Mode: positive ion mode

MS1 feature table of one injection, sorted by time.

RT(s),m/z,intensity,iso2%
100,228.966,2.5e1,-
100,140.997,6.9e0,-
101,139.029,1.0e1,-
101,259.961,8.1e0,-
101,170.076,1.1e1,-
101,172.062,9.1e0,-
101,129.024,7.1e0,-
101,292.142,6.8e0,-
102,170.084,1.6e1,-
103,102.092,9.1e0,-
103,115.040,9.1e0,-
104,643.165,1.9e1,-
104,124.049,1.7e1,-
105,113.966,2.0e1,-
105,385.083,6.1e0,-
106,128.953,2.1e1,-
106,143.960,2.1e1,-
107,104.112,8.1e0,-
107,133.057,6.1e0,-
107,158.963,4.6e1,-
107,117.934,1.0e1,-
108,148.061,2.1e1,-
108,121.068,2.5e1,-
108,324.067,9.1e0,-
109,313.574,3.5e1,-
109,290.574,2.7e1,-
109,172.063,1.4e1,-
109,102.091,7.1e0,-
109,106.051,1.0e1,-
109,102.130,6.1e0,-
110,333.137,2.6e1,-
110,130.971,2.7e1,-
110,115.043,1.3e1,-
111,261.068,1.7e1,-
111,205.038,2.9e1,-
111,219.135,2.1e1,-
111,145.016,1.2e1,-
111,281.056,7.1e0,-
113,275.567,5.1e1,-
113,119.050,3.9e1,-
113,669.071,1.5e1,-
113,152.058,4.7e1,-
113,189.960,3.5e1,-
113,361.010,2.7e1,-
114,159.032,2.3e1,-
114,175.086,9.9e0,-
114,275.015,5.1e1,-
114,219.055,2.2e1,-
114,396.045,1.3e1,-
114,142.975,6.1e0,-
115,229.156,4.6e1,-
115,112.963,8.1e0,-
115,130.972,2.6e1,-
115,233.156,2.2e1,-
115,111.024,8.1e0,-
116,170.046,4.1e1,-
116,169.016,2.9e1,-
117,145.015,1.2e1,-
117,462.267,3.6e1,-
117,263.040,9.1e0,-
117,114.965,8.1e0,-
118,349.081,3.3e1,-
118,288.197,8.1e0,-
118,158.009,8.1e0,-
118,260.164,4.9e1,-
118,306.148,7.1e0,-
119,269.619,1.1e1,-
119,411.018,1.1e1,-
119,121.066,2.3e1,-
120,141.959,5.3e1,-
120,128.955,2.8e1,-
121,702.149,1.4e1,-
121,102.094,9.1e0,-
121,233.153,3.6e1,-
121,114.972,9.1e0,-
122,116.073,4.6e1,-
122,288.207,1.9e1,-
123,284.104,5.3e1,-
123,127.040,1.1e1,-
123,285.119,8.1e0,-
123,145.047,6.1e0,-
124,186.082,2.3e1,-
124,143.960,1.3e1,-
124,193.128,8.6e0,-
125,171.115,8.4e0,-
125,423.104,7.3e0,-
125,130.967,3.0e1,-
126,128.951,2.7e1,-
126,261.050,1.9e1,-
126,396.041,1.3e1,-
126,100.510,9.1e0,-
126,111.979,8.1e0,-
127,186.962,2.0e1,-
127,184.060,2.1e1,-
127,145.932,1.4e1,-
127,115.967,1.1e1,-
128,307.078,2.7e1,-
128,128.955,3.0e1,-
128,322.093,1.0e1,-
128,139.966,7.1e0,-
129,182.979,9.1e0,-
130,102.094,7.1e0,-
130,120.084,9.1e0,-
131,130.971,3.6e1,-
132,130.969,4.4e1,-
132,112.968,1.4e1,-
132,111.024,1.4e1,-
132,158.006,1.3e1,-
132,127.045,8.1e0,-
133,186.963,2.6e1,-
133,155.007,1.1e1,-
133,274.181,7.1e0,-
135,127.038,1.1e1,-
135,241.155,7.7e0,-
136,160.078,4.5e1,-
136,193.092,8.1e0,-
137,121.030,1.1e1,-
137,490.137,1.0e1,-
137,113.966,4.7e1,-
137,182.087,9.1e0,-
138,145.933,1.9e1,-
138,130.052,8.1e0,-
139,356.027,3.2e1,-
139,388.219,3.4e1,-
140,114.976,1.1e1,-
141,115.967,1.0e1,-
141,111.021,1.8e1,-
142,139.042,3.0e1,-
142,179.051,2.5e1,-
142,334.161,6.1e0,-
142,166.086,1.4e1,-
142,203.063,1.3e1,-
142,111.971,7.1e0,-
144,318.172,2.2e1,-
144,186.961,3.0e1,-
145,215.141,2.3e1,-
145,179.055,2.9e1,-
146,100.513,9.1e0,-
146,328.192,2.1e1,-
147,138.054,2.1e1,-
147,112.966,1.3e1,-
148,114.970,1.4e1,-
149,128.954,3.6e1,-
149,348.183,1.2e1,-
149,117.956,9.1e0,-
149,112.019,9.1e0,-
149,260.187,8.1e0,-
150,338.110,3.2e1,-
150,116.074,2.9e1,-
150,380.153,1.9e1,-
150,189.956,3.5e1,-
151,219.974,5.3e1,-
151,318.175,1.4e1,-
153,435.162,2.1e1,-
153,115.970,1.1e1,-
153,103.055,3.6e1,-
154,188.041,3.1e1,-
155,113.969,3.6e1,-
155,145.934,1.9e1,-
155,100.077,9.1e0,-
155,142.966,8.1e0,-
155,344.085,4.8e1,-
156,745.386,2.8e1,-
156,186.958,2.6e1,-
156,178.054,7.1e0,-
157,222.083,1.4e1,-
158,155.037,2.8e1,-
158,384.021,2.3e1,-
159,128.953,4.1e1,-
159,157.139,1.7e1,-
160,195.125,3.0e1,-
160,165.055,2.6e1,-
160,112.017,1.2e1,-
160,145.932,1.2e1,-
161,186.961,3.5e1,-
161,123.045,1.5e1,-
161,111.984,1.3e1,-
161,130.055,8.1e0,-
161,268.096,7.1e0,-
161,376.172,1.3e1,-
161,112.021,8.2e0,-
164,141.963,4.9e1,-
164,307.079,6.3e0,-
164,290.178,2.2e1,-
165,319.148,1.1e1,-
165,177.052,1.4e1,-
165,110.019,8.1e0,-
166,179.043,8.1e0,-
166,159.030,4.4e1,-
166,526.027,2.6e1,-
166,158.080,1.5e1,-
167,243.140,2.6e1,-
168,186.958,2.7e1,-
169,155.000,1.4e1,-
170,159.034,3.8e1,-
170,254.090,3.2e1,-
170,231.971,2.5e1,-
170,346.202,2.3e1,-
171,526.032,3.4e1,-
171,220.054,2.6e1,-
